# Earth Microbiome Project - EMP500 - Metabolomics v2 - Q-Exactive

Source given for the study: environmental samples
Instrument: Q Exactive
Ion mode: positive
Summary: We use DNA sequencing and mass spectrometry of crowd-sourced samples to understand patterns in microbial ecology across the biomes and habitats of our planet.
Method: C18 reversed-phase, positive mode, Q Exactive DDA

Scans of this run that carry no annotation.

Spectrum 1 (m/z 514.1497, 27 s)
406.138:100 389.135:34 514.150:31 405.130:9 388.127:9 336.122:9 191.067:6 319.119:5

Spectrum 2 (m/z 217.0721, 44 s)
193.061:100 217.072:88 165.066:50 147.055:13 122.104:8 199.152:6 70.066:6 172.051:5 174.065:5 175.050:5 200.046:4 202.095:4 189.076:4

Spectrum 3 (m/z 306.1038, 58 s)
143.051:100 114.025:65 230.092:53 135.044:20 264.080:19 233.038:13 277.064:12 142.043:9 289.076:8 70.065:7 113.017:6 115.032:4

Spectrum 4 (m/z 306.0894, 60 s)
143.051:100 114.025:65 230.092:50 135.044:17 264.080:16 277.064:15 233.038:12 142.043:8 70.065:7 113.017:6 115.032:4 289.075:4

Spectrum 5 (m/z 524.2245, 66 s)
118.086:100 407.146:82 390.122:12 310.118:8 417.709:5 247.277:5 70.884:5 107.930:5

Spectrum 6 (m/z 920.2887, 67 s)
407.146:100 389.135:13 390.120:10

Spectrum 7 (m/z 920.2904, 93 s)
407.145:100 389.135:13 390.119:11 450.261:9 368.958:7

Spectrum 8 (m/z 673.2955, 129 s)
315.156:100 259.119:79 271.119:30 284.114:14 137.082:12 298.129:11 273.135:4

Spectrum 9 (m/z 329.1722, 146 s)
285.098:100 163.061:79 259.119:33 273.134:11 137.082:10 149.023:7 329.170:6 298.130:5 110.071:5 283.082:4

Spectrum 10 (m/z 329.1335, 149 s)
285.098:100 163.061:83 259.119:11 329.135:10 149.023:7 135.066:6 283.082:4

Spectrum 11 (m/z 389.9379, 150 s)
330.890:100 60.056:72 389.938:14 311.020:6 251.972:6 309.022:5 249.974:4

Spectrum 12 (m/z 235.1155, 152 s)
235.116:100 110.071:67 111.075:65 112.078:16 111.068:10 112.071:7 138.052:3

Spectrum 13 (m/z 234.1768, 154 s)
110.071:100 111.075:63 112.078:17 111.068:10 112.071:8

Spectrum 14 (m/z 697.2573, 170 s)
357.130:100 341.136:81 257.103:24 135.066:17 219.099:16 273.098:15

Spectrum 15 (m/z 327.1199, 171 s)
327.120:100 257.103:94 135.066:30

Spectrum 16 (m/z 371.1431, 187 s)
371.146:100 233.114:45 135.066:40 273.098:17 234.122:12 287.113:5 255.088:4 339.119:4

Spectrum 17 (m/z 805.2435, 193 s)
357.130:100 341.135:80 257.103:23 219.099:22 135.066:15 273.098:13 355.150:8 449.123:7 356.153:4

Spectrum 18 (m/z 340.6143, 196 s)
257.103:100 135.066:53

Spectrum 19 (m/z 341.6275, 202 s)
257.103:100 135.066:34 258.106:7

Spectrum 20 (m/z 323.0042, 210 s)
323.004:100 228.089:22 196.099:15 70.065:2 172.099:2 81.070:1

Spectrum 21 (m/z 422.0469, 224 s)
422.047:100 338.015:47 214.975:47 215.978:27 337.011:13 300.010:5 70.065:3 299.007:3

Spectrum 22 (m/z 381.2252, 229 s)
381.224:100 259.090:98 258.087:54 325.090:17 231.096:12 135.044:10 230.092:10 244.067:10 243.064:7 278.053:7 201.085:6 350.085:6 136.047:6 229.080:5 364.098:5 200.082:5 228.077:4

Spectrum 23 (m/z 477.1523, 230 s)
407.135:100 285.098:33 393.156:23 271.119:15 255.087:5 135.044:5

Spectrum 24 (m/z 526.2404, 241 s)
367.151:100 409.198:65 526.241:58 257.103:24 83.060:7 341.136:5 395.148:5 135.067:5 70.065:5 86.096:5

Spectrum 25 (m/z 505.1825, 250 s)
505.182:100 407.135:41 285.098:18 257.103:5 255.087:2 218.082:2 269.104:2

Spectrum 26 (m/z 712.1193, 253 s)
427.045:100 638.118:74 610.124:45 399.050:19 290.021:16 289.121:13 639.124:10 318.016:7 288.113:7 400.034:5 582.129:5 706.722:5 712.116:4 563.680:4

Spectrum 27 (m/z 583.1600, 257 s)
583.160:100 391.140:62 269.103:61 135.044:9 475.171:7 241.107:3 461.124:3 239.092:3

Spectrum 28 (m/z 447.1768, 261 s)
447.179:100 312.133:99 135.044:15

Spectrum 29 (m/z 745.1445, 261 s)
422.043:100 404.034:66 135.044:16 403.034:14 421.044:10 346.027:10 376.052:7 451.713:6 445.055:6 319.020:5 288.006:5 644.038:5 249.254:4 161.196:4 364.118:4 110.071:4

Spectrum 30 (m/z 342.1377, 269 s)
220.083:100 135.066:11 135.044:6
